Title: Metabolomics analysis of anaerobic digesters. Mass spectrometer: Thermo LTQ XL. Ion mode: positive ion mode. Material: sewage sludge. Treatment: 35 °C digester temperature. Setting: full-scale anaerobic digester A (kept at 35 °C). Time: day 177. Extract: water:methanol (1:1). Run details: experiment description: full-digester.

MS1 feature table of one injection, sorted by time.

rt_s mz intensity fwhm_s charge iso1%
206 111.066 1.8e4 8 - -
206 268.109 1.7e4 42 - -
206 207.159 1.1e4 14 - -
207 69.044 2.3e5 6 - -
208 64.015 3.5e5 7 - -
208 60.044 3.2e5 8 - -
209 59.060 1.6e5 6 - -
210 69.044 2.7e5 5 - -
210 136.061 2.7e5 14 - -
210 105.042 1.1e4 22 - -
210 88.075 3.5e5 12 - -
210 64.015 3.4e5 5 - -
210 60.044 3.0e5 4 - -
210 114.091 1.2e4 8 - -
210 340.047 8.8e3 63 - -
211 124.087 8.3e3 6 - -
212 88.075 3.1e5 5 - -
213 69.044 2.6e5 3 - -
213 162.946 1.7e4 30 - -
215 83.060 2.8e4 76 - -
217 59.060 1.7e5 21 - -
217 164.110 9.1e4 8 - -
217 137.043 7.9e3 10 - -
218 60.044 3.2e5 9 - -
218 195.122 3.3e4 5 - -
218 286.118 1.5e4 11 - -
218 198.922 1.2e4 11 - -
218 168.068 7.9e3 9 - -
219 88.075 3.5e5 8 - -
219 283.175 9.4e3 18 - -
220 136.061 3.1e5 11 - -
221 253.093 1.6e4 57 - -
221 231.170 1.2e4 42 - -
222 159.043 1.6e5 34 - -
222 283.026 1.2e4 71 - -
223 69.044 3.2e5 14 1 2
223 81.987 2.8e4 52 - -
223 137.043 7.7e3 17 - -
226 199.038 1.4e4 129 - -
226 118.086 1.2e4 38 - -
226 397.294 7.9e3 25 - -
226 164.109 8.8e4 4 - -
226 287.116 5.0e4 47 1 13
226 163.017 4.1e4 44 - -
228 225.054 7.3e4 127 - -
229 263.009 1.7e4 48 - -
229 73.039 7.5e3 41 - -
231 69.044 3.4e5 12 - -
234 88.075 3.6e5 3 - -
235 142.016 7.6e4 111 - -
235 512.414 7.8e3 31 - -
236 136.061 3.7e5 10 1 3
236 81.987 2.3e4 16 - -
236 114.091 1.1e4 29 - -
236 127.072 9.0e3 10 - -
236 300.965 8.6e3 42 - -
237 207.043 9.5e3 63 - -
238 350.326 7.8e3 51 - -
239 69.044 2.7e5 8 - -
239 242.080 4.6e4 129 1 9
239 73.039 8.2e3 8 - -
239 365.157 7.1e3 52 - -
240 88.075 3.8e5 20 - -
240 164.110 8.8e4 13 - -
241 286.106 7.4e3 20 - -
242 326.047 7.6e3 24 - -
242 60.044 3.2e5 9 - -
242 69.044 2.7e5 3 - -
243 195.122 2.6e4 5 - -
243 73.039 9.9e3 13 - -
243 228.195 7.5e3 26 - -
245 59.060 1.5e5 13 - -
247 168.933 8.2e3 18 - -
248 136.061 3.5e5 7 - -
248 69.044 2.9e5 15 - -
248 105.042 1.4e4 11 - -
248 162.946 1.3e4 31 - -
248 165.113 8.5e3 8 - -
249 60.044 3.2e5 4 - -
249 105.042 1.5e4 18 - -
250 300.052 2.0e4 114 - -
251 137.045 3.8e5 15 - -
251 60.044 3.5e5 5 - -
251 59.060 1.9e5 6 - -
251 159.043 1.4e5 8 - -
251 100.112 8.3e3 4 - -
252 377.145 1.3e4 32 - -
257 88.075 3.8e5 13 - -
257 136.061 3.3e5 9 - -
257 159.043 1.5e5 9 - -
257 199.180 1.2e4 34 - -
257 251.069 8.8e3 26 - -
258 171.149 5.5e4 94 - -
259 64.015 3.6e5 9 - -
259 177.032 4.0e4 40 - -
259 165.113 9.1e3 43 - -
260 137.045 2.6e5 8 1 2
261 136.062 2.9e5 4 - -
263 60.044 2.6e5 6 - -
263 83.060 2.8e4 60 - -
265 88.075 3.6e5 3 - -
265 60.044 3.4e5 20 - -
267 64.015 3.5e5 5 - -
267 137.065 7.2e3 13 - -
268 88.075 3.7e5 6 - -
268 59.060 1.6e5 17 - -
268 123.092 1.4e4 8 - -
269 114.091 1.3e4 34 - -
269 327.201 7.2e3 36 - -
270 64.015 3.4e5 6 - -
270 344.227 4.1e4 70 - -
271 69.044 2.5e5 5 - -
271 118.086 7.4e3 9 - -
272 88.075 3.5e5 7 - -
274 286.106 8.1e3 23 - -
275 244.190 8.0e4 30 1 12
275 74.096 5.6e4 73 - -
275 226.180 2.8e4 9 - -
275 195.122 2.6e4 7 - -
275 230.175 1.2e4 12 - -
275 149.930 8.8e3 5 - -
276 59.060 1.7e5 4 - -
277 196.027 7.5e3 21 - -
277 286.119 1.8e4 8 - -
278 60.044 3.8e5 5 - -
278 59.060 1.8e5 8 - -
279 139.050 4.7e4 18 - -
280 267.172 7.1e3 22 - -
282 69.044 2.7e5 13 - -
282 105.042 7.9e3 8 - -
283 60.044 3.5e5 14 - -
284 164.110 1.2e5 44 - -
285 60.044 2.8e5 6 - -
287 259.107 1.7e4 67 - -
287 73.039 8.1e3 25 - -
287 288.117 7.5e3 22 - -
287 81.044 7.2e3 16 - -
289 399.260 1.0e4 38 - -
290 88.075 3.8e5 11 - -
290 111.066 3.9e4 73 - -
291 196.027 7.8e3 21 - -
292 171.149 6.7e4 153 - -
292 179.972 1.8e4 25 - -
292 124.087 1.1e4 13 - -
292 60.044 2.9e5 8 1 2
293 242.113 2.2e4 47 - -
293 397.294 1.2e4 13 - -
293 227.127 7.4e3 49 - -
294 69.044 3.0e5 13 - -
295 113.070 8.7e3 40 - -
296 59.060 2.0e5 13 - -
298 60.044 2.7e5 6 - -
298 164.110 1.5e5 14 - -
299 286.107 8.1e3 4 - -
299 112.895 7.0e3 10 - -
301 69.044 2.8e5 6 - -
301 415.324 1.3e4 58 - -
301 118.086 1.2e4 23 - -
302 269.088 3.8e4 76 - -
302 286.119 1.7e4 7 - -
302 459.350 8.6e3 6 - -
303 286.106 1.5e4 13 - -
303 168.068 8.1e3 23 - -
304 114.091 1.2e4 34 - -
304 391.284 1.2e4 24 - -
304 570.456 9.2e3 7 - -
305 88.075 3.6e5 11 - -
305 60.044 3.2e5 6 1 2
305 195.122 2.2e4 6 - -
306 244.190 1.7e4 5 - -
306 526.429 1.3e4 38 - -
306 168.122 1.0e4 8 - -
306 122.096 9.0e3 7 - -
306 60.044 3.9e5 4 1 1
306 69.044 3.3e5 15 - -
306 307.043 1.2e4 17 - -
306 496.419 1.1e4 16 - -
306 80.993 1.0e4 16 - -
306 408.368 7.9e3 40 - -
306 288.117 7.1e3 16 - -
307 88.075 3.8e5 6 1 2
309 88.075 3.4e5 3 1 2
309 126.066 3.1e4 51 - -
310 60.044 3.5e5 7 - -
311 268.097 1.5e4 25 - -
312 99.055 7.3e3 18 - -
313 193.143 7.1e3 30 - -
314 124.086 1.2e4 29 - -
314 80.993 8.9e3 7 - -
315 228.195 8.6e3 28 - -
316 370.295 4.4e4 162 - -
317 284.098 8.8e3 31 - -
318 113.071 8.4e3 16 - -
319 59.060 2.7e5 6 - -
320 152.959 1.7e4 11 - -
320 161.091 1.1e4 55 - -
320 168.933 8.0e3 21 - -
320 266.088 7.2e3 19 - -
321 105.042 2.3e4 29 - -
325 112.050 1.1e4 19 - -
